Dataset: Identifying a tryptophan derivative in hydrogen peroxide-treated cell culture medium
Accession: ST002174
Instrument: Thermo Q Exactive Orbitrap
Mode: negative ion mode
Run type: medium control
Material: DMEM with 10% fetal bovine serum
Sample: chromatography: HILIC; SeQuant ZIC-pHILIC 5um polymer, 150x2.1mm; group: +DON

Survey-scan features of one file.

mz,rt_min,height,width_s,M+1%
171.0670,11.92,5.9e4,15,-
90.0088,11.92,5.6e4,13,-
143.0453,11.92,5.1e4,11,-
487.0102,11.92,4.1e4,7,-
334.1260,11.92,3.8e4,13,-
190.0728,11.92,3.5e4,41,-
233.0778,11.92,3.4e4,30,-
120.9799,11.92,3.3e4,9,-
117.0194,11.92,3.1e4,9,-
421.0653,11.92,2.5e4,5,-
367.9908,11.94,4.5e4,15,-
136.8622,11.94,2.7e4,8,-
158.0464,11.94,2.2e4,15,-
111.0553,11.96,3.4e4,59,-
91.0291,11.98,1.4e5,57,-
136.0507,11.98,1.2e5,42,-
148.0507,11.98,9.1e4,59,-
110.0349,11.98,7.1e4,55,-
105.0448,11.98,6.4e4,59,-
82.0288,11.98,6.0e4,161,-
108.0193,11.98,5.9e4,15,-
91.0390,11.98,5.8e4,7,-
363.9838,11.98,5.3e4,16,-
333.9982,11.98,5.0e4,9,-
175.0620,11.98,4.8e4,13,-
189.0777,11.98,4.1e4,15,-
95.0240,11.98,3.8e4,59,-
138.0663,11.98,3.5e4,59,-
107.0240,11.98,3.5e4,51,-
172.0622,11.98,3.4e4,16,-
116.0244,11.98,2.9e4,19,-
93.0085,11.98,2.3e4,16,-
160.0621,11.98,2.2e4,18,-
258.0385,12.01,1.8e5,12,6
145.0511,12.01,1.5e5,44,-
163.0618,12.01,1.4e5,58,-
122.0350,12.01,9.6e4,45,-
121.0509,12.01,8.8e4,44,-
120.0557,12.01,7.5e4,57,-
82.0400,12.01,7.2e4,59,-
256.0204,12.01,6.3e4,11,-
124.0506,12.01,6.1e4,59,-
150.0664,12.01,6.1e4,18,-
157.0513,12.01,5.6e4,42,-
159.0669,12.01,5.5e4,15,-
123.0554,12.01,4.8e4,62,-
68.0131,12.01,4.4e4,52,-
162.0666,12.01,4.1e4,55,-
324.9458,12.01,3.9e4,11,-
251.0036,12.01,3.4e4,12,-
154.0501,12.01,3.3e4,12,-
144.0558,12.01,3.1e4,16,-
322.0449,12.01,3.0e4,13,-
152.0792,12.01,2.9e4,10,-
129.0184,12.03,1.2e5,12,-
246.9680,12.03,7.3e4,14,-
377.0864,12.03,6.6e4,14,-
175.0241,12.03,4.2e4,19,-
363.0916,12.03,3.6e4,15,-
130.0217,12.03,3.1e4,9,-
107.0524,12.03,3.1e4,9,-
379.0835,12.03,2.7e4,12,-
511.1085,12.03,2.4e4,8,-
131.0251,12.03,2.4e4,9,-
446.1522,12.03,2.2e4,16,-
404.1053,12.05,7.4e4,12,-
136.8622,12.10,3.0e4,14,-
86.0237,12.12,4.3e4,161,-
171.0669,12.12,3.4e4,8,-
171.0404,12.12,3.0e4,17,-
167.9787,12.12,2.4e4,15,-
203.0668,12.17,6.2e4,21,-
134.0463,12.17,5.9e4,29,-
209.9338,12.17,4.4e4,46,-
337.0392,12.17,2.8e4,32,-
399.0467,12.17,2.4e4,10,-
286.9121,12.19,1.2e5,44,-
155.9461,12.19,3.5e4,44,-
132.0292,12.19,2.9e4,21,-
211.9995,12.19,2.4e4,11,-
288.9092,12.22,5.0e4,41,-
234.9213,12.22,2.9e4,41,-
173.9567,12.24,2.4e5,43,15
310.9023,12.24,7.2e4,41,-
426.0228,12.24,2.3e4,29,-
94.9967,12.26,6.3e4,29,-
91.0390,12.26,5.4e4,11,-
166.9566,12.26,4.5e4,50,-
233.9240,12.26,4.1e4,41,-
336.8987,12.26,3.8e4,54,-
171.0670,12.26,3.5e4,13,-
210.9312,12.29,1.9e5,47,-
167.9964,12.29,7.2e4,14,-
94.9632,12.29,6.8e4,11,-
292.8917,12.29,3.8e4,39,-
160.0243,12.29,3.2e4,20,-
137.0347,12.29,2.9e4,49,-
173.0084,12.31,2.7e4,13,-
280.1039,12.33,7.2e4,14,-
180.9574,12.33,5.4e4,46,-
152.9702,12.36,3.1e4,50,-
146.0167,12.38,1.3e5,12,-
101.0233,12.38,1.2e5,21,-
147.0201,12.38,1.2e5,12,-
104.0334,12.38,9.9e4,11,-
162.9593,12.38,6.9e4,49,-
188.9387,12.38,5.3e4,46,-
102.0267,12.38,3.9e4,12,-
194.9393,12.40,8.2e4,47,-
140.9646,12.40,7.1e4,53,-
103.0301,12.40,4.5e4,12,-
156.9542,12.40,2.7e4,45,-
172.0122,12.40,2.5e4,12,-
152.0343,12.40,2.2e4,14,-
134.9721,12.42,7.2e4,47,-
122.9665,12.42,5.5e4,53,-
172.9980,12.45,2.3e4,36,-
74.9927,12.47,1.8e5,74,-
229.0116,12.47,1.5e5,26,-
239.0164,12.51,1.3e5,14,-
336.0622,12.51,4.7e4,14,-
161.0083,12.51,2.5e4,12,-
168.9479,12.51,2.4e4,55,-
243.0235,12.54,2.1e5,14,-
313.9312,12.54,1.3e5,43,-
193.0348,12.54,8.4e4,30,-
91.0390,12.54,5.3e4,11,-
265.0058,12.54,2.9e4,14,-
236.9530,12.54,2.8e4,47,-
258.9211,12.54,2.8e4,58,-
136.8621,12.54,2.3e4,5,-
247.0307,12.56,7.9e4,15,-
150.0663,12.56,6.0e4,23,-
90.0087,12.56,4.9e4,10,-
172.0622,12.56,3.2e4,11,-
219.0619,12.56,2.4e4,18,-
204.0887,12.56,2.3e4,10,-
159.0669,12.58,5.4e4,14,-
118.0400,12.58,4.8e4,11,-
216.0888,12.58,2.9e4,11,-
131.0353,12.61,1.1e5,11,-
355.0417,12.61,8.7e4,12,10
171.0670,12.61,5.3e4,10,-
149.0460,12.61,4.8e4,14,-
148.9637,12.61,3.1e4,14,-
377.0235,12.61,2.7e4,12,-
160.0507,12.61,2.5e4,11,-
167.0012,12.61,2.4e4,14,-
161.0461,12.61,2.3e4,19,-
81.0447,12.63,7.9e4,143,-
94.9961,12.63,6.7e4,8,-
202.0729,12.63,2.7e4,11,-
259.0224,12.65,2.1e5,29,7
134.9597,12.65,3.8e4,50,-
276.9317,12.67,2.9e4,47,-
184.9673,12.67,2.9e4,51,-
228.9316,12.70,3.0e4,45,-
307.1513,12.70,2.3e4,14,-
269.0878,12.70,2.2e4,14,-
156.9422,12.72,1.4e5,53,-
145.0510,12.72,8.5e4,6,-
222.9146,12.72,5.5e4,47,-
94.9967,12.72,4.6e4,11,-
194.9963,12.72,4.3e4,13,-
150.9372,12.72,3.2e4,55,-
172.9158,12.72,2.5e4,10,-
91.0389,12.74,5.8e4,13,-
148.9610,12.74,3.0e4,49,-
137.0546,12.77,3.9e4,6,-
136.9970,12.79,9.6e4,15,-
130.9976,12.79,6.9e4,13,-
90.0267,12.81,2.8e4,17,-
159.0087,12.81,2.7e4,10,-
117.0093,12.84,2.3e5,13,-
118.0127,12.84,9.5e4,13,-
116.0060,12.84,9.4e4,13,-
74.0228,12.84,4.0e4,11,-
388.9709,12.84,2.9e4,13,-
310.9930,12.84,2.3e4,13,-
92.0334,12.86,7.7e4,11,-
311.1089,12.86,2.3e4,11,-
163.0239,12.88,1.2e5,20,-
313.1157,12.88,6.9e4,13,-
176.9412,12.88,3.0e4,14,-
118.9172,12.88,2.9e4,8,-
224.9155,12.88,2.6e4,14,-
158.9432,12.91,6.0e4,15,-
181.0135,12.91,4.4e4,18,-
192.9190,12.91,3.8e4,15,-
241.0012,12.93,2.4e5,14,-
182.9962,12.93,1.5e5,11,-
236.9877,12.93,9.6e4,14,-
238.9945,12.93,6.4e4,14,-
240.0048,12.93,5.6e4,15,-
237.9911,12.93,3.4e4,15,-
239.9978,12.93,3.3e4,15,-
235.9914,12.93,2.4e4,14,-
194.9393,12.93,2.4e4,7,-
318.9789,12.95,1.3e5,10,10
203.0668,12.95,7.9e4,11,13
